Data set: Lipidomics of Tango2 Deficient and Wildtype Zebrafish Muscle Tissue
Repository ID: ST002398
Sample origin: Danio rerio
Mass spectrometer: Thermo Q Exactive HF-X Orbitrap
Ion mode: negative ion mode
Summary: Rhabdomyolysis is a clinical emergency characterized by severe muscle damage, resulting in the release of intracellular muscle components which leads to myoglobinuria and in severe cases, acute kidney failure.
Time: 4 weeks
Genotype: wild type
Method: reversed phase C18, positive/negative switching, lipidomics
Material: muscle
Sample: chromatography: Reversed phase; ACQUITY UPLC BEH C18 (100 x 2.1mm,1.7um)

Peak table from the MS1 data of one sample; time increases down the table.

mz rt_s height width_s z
607.5683 492 3.3e5 34 -
440.9967 492 2.7e5 41 -
1700.0956 493 3.5e6 8 1
862.5190 493 3.1e6 8 -
940.5355 493 1.7e6 11 1
864.5170 493 1.5e6 8 1
679.5903 493 5.6e5 58 -
1586.0278 493 5.4e5 13 1
1692.0673 493 4.7e5 5 -
651.0564 493 4.3e5 19 -
819.0809 493 4.0e5 47 -
431.0127 493 3.9e5 16 -
480.4509 493 3.2e5 12 -
1636.0415 494 3.1e6 8 1
523.4742 494 8.5e5 9 -
1676.0947 494 8.0e5 7 -
829.4895 494 6.0e5 38 -
851.5587 494 5.2e5 9 -
1562.0250 494 5.1e5 8 -
995.4294 494 4.8e5 5 -
986.5247 494 4.6e5 11 -
924.5134 494 4.3e5 7 -
905.5213 496 3.4e6 11 1
828.5787 496 2.7e6 9 1
834.5318 496 1.3e6 27 1
876.4831 496 1.2e6 8 1
1612.0429 496 7.5e5 7 1
860.5084 496 6.4e5 7 -
792.5181 496 5.1e5 5 -
347.0118 496 4.9e5 49 -
866.4545 496 3.7e5 8 -
775.5161 496 3.2e5 11 -
533.4947 496 2.3e5 11 -
736.4934 497 2.4e6 11 -
616.4633 497 1.6e6 8 1
852.5432 497 1.5e6 8 1
1039.6563 497 8.9e5 8 1
770.5008 497 8.5e5 7 -
857.5124 497 5.3e5 8 -
362.2375 497 4.4e5 7 -
920.1666 497 3.9e5 44 -
236.9958 497 3.9e5 116 -
547.5111 498 6.0e5 26 -
663.5947 498 3.7e5 22 -
910.5641 500 8.5e5 8 -
574.4526 500 7.9e5 9 1
832.5531 500 4.5e5 5 -
411.0067 500 2.9e5 7 -
806.5368 501 2.2e6 9 1
581.5167 501 1.3e6 12 1
1750.1106 501 1.2e6 7 1
1756.0664 501 1.1e6 7 1
746.5148 501 1.1e6 8 -
381.3382 501 9.4e5 13 -
819.5008 501 7.2e5 7 -
521.0215 501 2.7e5 5 -
563.5057 502 1.8e6 24 1
938.5944 502 1.6e6 8 1
939.5539 502 1.6e6 9 1
890.5591 502 8.9e5 7 1
1036.5437 502 6.5e5 7 -
736.5867 502 5.7e5 28 -
974.5272 502 4.3e5 7 -
762.6015 502 3.5e5 7 -
355.3226 504 2.7e6 8 1
990.5510 504 2.5e6 9 1
974.5783 504 1.3e6 8 -
863.4947 504 8.5e5 7 -
1109.5004 504 7.7e5 7 -
1791.1086 504 6.4e5 5 -
821.0795 504 5.3e5 42 -
838.0877 504 3.9e5 9 -
460.1552 504 2.9e5 9 -
431.1204 505 9.3e5 120 -
1758.0721 505 8.5e5 9 -
701.5861 505 5.5e5 16 -
216.9829 505 4.9e5 56 -
693.6048 505 4.5e5 13 -
609.0345 505 4.3e5 43 -
653.5744 505 3.7e5 8 -
367.0180 505 3.5e5 31 -
747.6176 505 3.2e5 17 -
387.0247 505 3.1e5 12 -
618.4786 506 2.1e6 8 1
852.4831 506 1.8e6 9 1
565.5214 506 1.7e6 12 1
931.5361 506 1.4e6 7 -
1777.1310 506 1.2e6 7 -
724.4946 506 1.1e6 13 1
1726.1148 506 7.4e5 8 1
1676.1009 506 6.5e5 5 1
860.5474 508 2.7e6 9 1
971.4299 508 1.0e6 7 -
630.4790 508 9.5e5 8 -
1570.0007 508 8.4e5 7 1
854.5005 508 8.3e5 34 -
888.5337 508 8.2e5 19 -
327.0056 508 5.2e5 92 -
1588.0420 509 2.5e6 15 1
810.5332 509 2.2e6 25 1
760.4947 509 1.9e6 8 1
1538.0272 509 1.4e6 7 1
842.5356 510 1.9e6 8 1
1652.0959 510 1.6e6 7 1
742.4853 510 8.4e5 5 -
1665.9608 510 7.9e5 77 -
782.5378 510 7.2e5 8 -
745.4838 510 6.8e5 7 1
893.5231 510 5.4e5 9 -
614.4659 510 5.0e5 5 -
1602.0747 512 1.4e6 9 1
579.5370 512 1.3e6 9 -
916.5364 512 1.2e6 8 1
866.5597 512 8.3e5 9 -
568.4599 512 7.5e5 5 -
586.4527 512 5.6e5 8 -
1682.0526 512 5.0e5 5 -
1642.0678 513 6.9e5 7 1
390.9999 513 4.0e5 61 -
577.5215 515 3.4e6 8 1
734.4783 515 2.2e6 8 -
980.4406 515 1.3e6 8 -
892.4699 515 1.0e6 9 -
591.5375 515 6.3e5 11 -
735.5302 515 6.1e5 5 -
661.5799 515 3.9e5 17 -
745.6123 516 1.2e6 33 -
1620.0088 516 1.0e6 5 1
869.5345 516 9.6e5 5 -
982.4427 516 7.6e5 8 -
1563.0280 516 7.1e5 11 -
637.5431 516 5.2e5 25 -
919.4859 516 5.1e5 9 -
309.1740 516 4.0e5 9 -
886.5232 517 3.1e6 11 1
1692.0053 517 2.8e6 7 1
1021.4445 517 2.4e6 9 1
934.4361 517 1.8e6 8 1
979.4357 517 1.3e6 8 -
327.2330 517 1.3e6 12 -
1676.0371 517 1.3e6 7 1
948.4930 517 7.0e5 7 -
1600.0471 517 7.0e5 9 1
721.6362 517 5.3e5 16 -
1612.0397 518 2.7e6 7 1
218.9021 518 2.5e6 9 -
595.5321 518 1.1e6 13 -
849.6232 518 1.1e6 5 -
1664.0725 518 9.6e5 13 1
621.5477 518 8.7e5 21 -
725.6431 518 7.4e5 17 -
524.2790 518 7.3e5 5 -
231.0638 518 6.5e5 31 -
581.0534 518 5.6e5 85 -
535.4745 518 4.2e5 9 -
609.0345 518 3.8e5 20 -
846.5897 520 2.5e6 10 1
1688.0773 520 2.5e6 8 1
1646.0236 520 1.5e6 8 1
812.5825 520 1.3e6 9 1
845.0776 520 9.5e5 189 -
863.5138 520 9.3e5 17 -
807.5400 520 8.5e5 12 -
746.5149 520 7.5e5 5 -
691.5892 520 5.4e5 13 -
814.5134 521 1.4e6 5 -
876.6027 521 1.2e6 7 -
1623.0637 521 7.7e5 8 -
279.2330 521 6.8e5 12 -
693.6043 521 6.7e5 10 -
1659.0510 521 6.3e5 15 -
1590.0544 522 2.9e6 12 -
1592.0646 522 1.7e6 8 -
1678.1070 522 1.3e6 7 -
721.4823 522 1.3e6 8 -
609.5473 522 1.2e6 8 -
841.5370 522 1.1e6 8 -
892.5338 522 1.0e6 8 1
816.5171 522 9.7e5 5 -
1594.0678 522 8.4e5 4 -
651.5585 522 7.1e5 36 -
236.9958 522 4.9e5 34 -
766.4760 522 4.8e5 5 -
1628.0922 524 2.8e6 7 1
831.5052 524 2.5e6 10 1
1540.0406 524 1.5e6 8 1
1652.0961 524 8.8e5 9 1
1612.0937 524 7.7e5 7 -
661.5801 524 4.9e5 30 -
216.9830 524 4.6e5 8 -
736.5868 524 3.7e5 8 -
856.5534 525 1.6e6 7 -
858.5667 525 7.1e5 10 -
859.5717 525 6.6e5 7 -
844.5741 525 5.6e5 7 -
879.5542 525 4.0e5 7 -
835.5576 525 3.9e5 8 -
750.5100 526 2.9e6 9 1
710.4787 526 1.6e6 9 1
786.5068 526 1.4e6 5 -
